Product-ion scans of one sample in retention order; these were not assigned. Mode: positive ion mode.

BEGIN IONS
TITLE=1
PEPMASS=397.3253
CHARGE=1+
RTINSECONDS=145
397.324 187
380.314 109
379.315 999
328.794 55
274.337 42
END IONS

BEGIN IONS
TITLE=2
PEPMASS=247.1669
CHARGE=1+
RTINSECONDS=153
226.894 649
208.883 519
180.888 87
124.087 999
END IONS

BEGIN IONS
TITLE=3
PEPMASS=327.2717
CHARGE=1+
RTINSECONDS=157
310.308 51
95.016 999
77.006 123
END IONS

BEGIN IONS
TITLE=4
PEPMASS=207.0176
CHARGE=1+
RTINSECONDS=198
184.002 114
165.114 97
133.975 340
115.964 999
END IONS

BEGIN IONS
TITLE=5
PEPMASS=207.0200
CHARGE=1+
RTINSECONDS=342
184.002 108
166.098 44
165.114 90
133.975 344
124.087 42
115.964 999
END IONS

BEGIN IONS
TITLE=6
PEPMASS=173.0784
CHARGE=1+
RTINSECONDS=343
173.079 999
149.941 34
143.039 33
END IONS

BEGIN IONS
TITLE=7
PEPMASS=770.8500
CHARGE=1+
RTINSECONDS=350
430.916 70
362.927 175
226.952 999
158.964 614
90.977 623
END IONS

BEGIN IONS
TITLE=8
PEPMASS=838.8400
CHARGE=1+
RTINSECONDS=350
430.914 115
362.926 159
226.952 999
158.964 614
90.977 413
END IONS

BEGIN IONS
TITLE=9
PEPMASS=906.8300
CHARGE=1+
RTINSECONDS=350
430.914 118
362.928 77
226.952 999
158.965 519
109.861 40
90.977 385
END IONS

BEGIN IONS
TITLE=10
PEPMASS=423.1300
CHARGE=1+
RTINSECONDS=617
423.126 999
333.132 667
288.026 77
201.179 62
112.861 74
110.972 66
89.902 67
79.111 67
59.996 63
53.036 56
END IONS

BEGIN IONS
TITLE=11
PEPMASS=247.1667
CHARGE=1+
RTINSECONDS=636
236.878 91
226.894 534
208.883 421
180.889 48
124.087 999
END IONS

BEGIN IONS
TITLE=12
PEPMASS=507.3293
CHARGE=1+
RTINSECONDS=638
507.329 999
349.894 60
163.016 121
125.000 69
86.097 553
56.954 48
END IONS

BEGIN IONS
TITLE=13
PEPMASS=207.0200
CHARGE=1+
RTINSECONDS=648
184.001 101
165.991 80
165.114 45
156.991 50
133.975 312
116.972 68
115.964 999
END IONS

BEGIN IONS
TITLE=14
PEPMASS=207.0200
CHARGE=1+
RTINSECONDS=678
184.002 100
133.975 345
115.964 999
END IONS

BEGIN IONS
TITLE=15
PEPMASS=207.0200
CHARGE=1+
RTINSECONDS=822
184.002 117
165.991 68
165.114 87
133.975 319
115.964 999
END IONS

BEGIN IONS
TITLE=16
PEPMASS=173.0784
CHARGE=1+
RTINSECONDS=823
173.079 999
132.041 27
57.979 22
END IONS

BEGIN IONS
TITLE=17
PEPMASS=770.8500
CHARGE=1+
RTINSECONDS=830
430.913 52
362.926 125
226.952 999
158.964 594
90.977 545
END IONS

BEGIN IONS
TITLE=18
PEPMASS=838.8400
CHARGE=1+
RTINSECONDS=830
430.916 83
362.927 212
226.952 999
158.964 526
90.977 501
END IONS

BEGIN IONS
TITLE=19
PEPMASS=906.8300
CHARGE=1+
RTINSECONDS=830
430.916 141
362.926 215
226.952 999
158.964 548
90.977 541
END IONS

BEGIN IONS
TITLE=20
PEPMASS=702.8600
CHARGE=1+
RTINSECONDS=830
362.926 113
339.290 124
226.952 999
184.074 546
158.964 653
90.977 610
END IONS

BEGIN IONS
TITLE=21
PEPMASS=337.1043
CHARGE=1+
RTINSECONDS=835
337.104 999
308.900 171
290.877 83
272.865 93
218.869 240
124.979 41
96.946 42
81.938 40
END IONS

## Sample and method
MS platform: Q Exactive
Study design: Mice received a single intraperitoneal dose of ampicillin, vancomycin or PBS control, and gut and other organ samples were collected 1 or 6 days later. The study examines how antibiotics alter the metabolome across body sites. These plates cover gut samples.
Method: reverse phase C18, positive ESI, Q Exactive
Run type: blank
Title: ABX 3D Mouse Plates 1-16
Keywords: 3DMouse
